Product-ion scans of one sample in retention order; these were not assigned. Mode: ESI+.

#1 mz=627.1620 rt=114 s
(52.0663 0.032), (82.9320 0.056), (187.8677 0.037), (207.9588 0.034), (276.7617 0.037), (299.0250 0.113), (313.0426 0.047), (420.8217 0.043), (433.0825 1.000), (554.4344 0.042)

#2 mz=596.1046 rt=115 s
(82.9311 0.052), (137.0585 0.047), (166.8444 0.040), (270.9845 0.047), (308.0191 1.000), (360.0501 0.088), (392.7804 0.043), (420.8121 0.055), (422.0522 0.117), (547.1776 0.048)

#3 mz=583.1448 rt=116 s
(125.1325 0.010), (190.0803 0.011), (299.0735 0.017), (307.0588 0.042), (325.0707 0.096), (331.0109 0.014), (355.0819 0.016), (421.0915 0.281), (469.1133 0.157), (583.1447 1.000)

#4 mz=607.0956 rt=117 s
(228.9809 0.060), (234.9902 0.101), (264.9787 0.081), (281.9851 0.052), (282.9860 0.073), (331.0109 1.000), (400.3862 0.053), (433.0810 0.125), (447.0963 0.065), (539.6225 0.057)

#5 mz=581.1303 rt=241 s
(131.0493 0.261), (163.0753 0.147), (241.0156 0.271), (277.0161 0.315), (281.0103 0.108), (283.0266 1.000), (289.0159 0.178), (295.0265 0.309), (371.0578 0.585), (401.0684 0.921)

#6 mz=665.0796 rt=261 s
(234.9895 0.280), (374.9814 0.249), (388.9585 0.106), (391.9809 0.105), (392.9899 0.312), (416.9894 0.286), (428.9902 0.124), (440.9875 0.106), (452.9908 0.221), (519.0230 1.000)

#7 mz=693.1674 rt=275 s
(329.0656 0.044), (329.1131 0.034), (341.7307 0.013), (347.1240 0.286), (353.0654 0.032), (371.0772 0.034), (381.0623 0.181), (399.0713 1.000), (539.2370 0.017)

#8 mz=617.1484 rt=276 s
(51.9930 0.046), (331.0991 0.290), (455.2253 0.066), (485.8393 0.060), (617.1426 1.000)

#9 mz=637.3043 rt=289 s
(261.0858 0.098), (305.1132 0.251), (331.0916 0.117), (398.1670 0.122), (426.2023 0.080), (444.2141 0.057), (468.1770 0.094), (482.1931 0.172), (619.2807 0.132), (637.3046 1.000)

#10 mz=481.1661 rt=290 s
(137.0598 0.268), (265.0868 0.022), (285.1111 0.026), (297.1120 0.059), (315.1230 0.018), (317.0841 0.021), (319.0449 0.127), (333.6606 0.029), (417.1213 0.029), (481.1682 1.000)

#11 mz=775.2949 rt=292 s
(175.0368 0.288), (254.8932 0.038), (275.9047 0.039), (325.1049 0.298), (400.1486 0.080), (443.1699 0.042), (473.1789 1.000), (491.1687 0.059), (714.5674 0.049), (775.2933 0.374)

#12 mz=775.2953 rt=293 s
(100.9605 0.051), (101.0534 0.047), (119.0235 0.050), (175.0372 0.244), (325.1042 0.224), (473.1778 1.000), (553.9772 0.047), (775.2956 0.513)

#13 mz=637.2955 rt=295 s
(164.0708 0.203), (261.0872 0.188), (305.1135 0.524), (426.2062 0.211), (452.1821 0.669), (468.1763 0.167), (470.1923 0.178), (589.2663 0.457), (607.2772 0.164), (637.3046 1.000)

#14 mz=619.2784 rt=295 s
(261.0872 1.000), (398.1716 0.402), (424.1873 0.098), (434.1708 0.673), (452.1820 0.959), (464.1841 0.106), (482.1928 0.910), (571.2556 0.135), (589.2650 0.199), (619.2776 0.861)

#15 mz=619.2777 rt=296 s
(261.0869 0.964), (313.0806 0.131), (398.1708 0.348), (434.1711 0.690), (452.1821 0.958), (464.1841 0.104), (482.1936 1.000), (571.2591 0.149), (589.2662 0.199), (619.2793 0.927)

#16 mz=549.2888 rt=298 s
(85.0289 0.066), (131.0490 0.093), (137.0600 0.294), (163.0754 0.081), (177.0883 0.061), (207.0988 0.078), (357.1333 0.144), (385.1475 0.290), (387.1625 0.500), (549.2897 1.000)

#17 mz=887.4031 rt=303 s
(134.0603 0.161), (178.0499 0.095), (252.1234 0.025), (270.1334 0.083), (285.1234 0.054), (288.1443 0.511), (421.1983 0.076), (429.1661 0.048), (447.1765 0.166), (465.1873 1.000)

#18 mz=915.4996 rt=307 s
(137.1326 0.711), (138.1361 0.217), (145.0499 0.219), (259.0811 0.568), (295.1024 1.000), (296.1056 0.402), (317.1955 0.276), (318.1995 0.203), (466.2638 0.290), (467.2695 0.271)

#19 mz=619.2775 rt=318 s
(261.0878 0.307), (301.1190 0.170), (313.0802 0.086), (426.2032 0.163), (434.1714 0.145), (452.1821 1.000), (456.2127 0.109), (482.1929 0.540), (487.1857 0.111), (589.2646 0.245)

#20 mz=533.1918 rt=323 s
(201.0075 0.084), (219.0182 0.065), (249.0285 0.141), (267.0390 0.073), (291.0390 1.000), (309.0502 0.161), (355.1422 0.142), (367.1423 0.086), (371.0557 0.154), (487.1850 0.765)

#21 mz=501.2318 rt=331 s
(59.0025 0.090), (113.0334 0.105), (132.9655 0.108), (363.0898 1.000), (365.1064 0.246)

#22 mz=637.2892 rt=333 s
(305.1134 0.407), (380.1608 0.135), (398.1715 0.719), (422.1729 0.155), (426.2029 0.202), (432.1556 0.106), (444.2103 0.099), (450.1668 0.278), (468.1770 1.000), (589.2660 0.188)

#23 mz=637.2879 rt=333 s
(305.1129 0.502), (380.1628 0.151), (398.1716 0.752), (404.1578 0.112), (422.1706 0.145), (426.2018 0.241), (444.2152 0.091), (450.1653 0.233), (468.1774 1.000), (619.2780 0.122)

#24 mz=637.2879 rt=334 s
(305.1133 1.000), (380.1617 0.152), (398.1706 0.615), (422.1706 0.163), (426.2036 0.368), (444.2133 0.254), (450.1660 0.212), (468.1768 0.914), (589.2676 0.179), (619.2729 0.141)

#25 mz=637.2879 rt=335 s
(164.0705 0.109), (263.1027 0.073), (287.1030 0.097), (305.1134 1.000), (398.1694 0.244), (426.2033 0.496), (444.2134 0.249), (450.1669 0.117), (468.1763 0.249), (589.2678 0.104)

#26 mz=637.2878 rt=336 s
(164.0708 0.087), (263.1042 0.090), (305.1136 1.000), (333.6600 0.177), (398.1685 0.334), (426.2014 0.480), (444.2126 0.188), (450.1659 0.119), (468.1774 0.477), (619.2783 0.097)

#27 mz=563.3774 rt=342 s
(131.1071 0.083), (177.0887 0.951), (193.1198 0.081), (207.0991 1.000), (223.1302 0.532), (242.8929 0.047), (253.1409 0.695), (283.1522 0.236), (329.1930 0.162), (369.2259 0.097)

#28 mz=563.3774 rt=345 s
(82.9139 0.054), (177.0884 0.904), (193.1208 0.110), (207.0990 1.000), (223.1304 0.521), (253.1407 0.708), (283.1512 0.217), (329.1947 0.138), (333.6832 0.195), (369.2236 0.065)

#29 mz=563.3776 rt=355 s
(177.0885 1.000), (193.1203 0.120), (207.0992 0.957), (223.1303 0.532), (253.1408 0.709), (271.0690 0.095), (283.1514 0.245), (329.1927 0.107), (333.7054 0.179), (333.7504 0.092)

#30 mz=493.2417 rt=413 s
(131.0492 0.118), (163.0755 0.075), (185.0576 0.093), (203.0523 0.045), (329.1571 0.204), (331.1733 0.417), (333.8104 0.060), (333.8512 0.041), (365.1211 0.044), (493.2410 1.000)

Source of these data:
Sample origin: Juniperus communis
MS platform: Orbitrap Fusion
Sample: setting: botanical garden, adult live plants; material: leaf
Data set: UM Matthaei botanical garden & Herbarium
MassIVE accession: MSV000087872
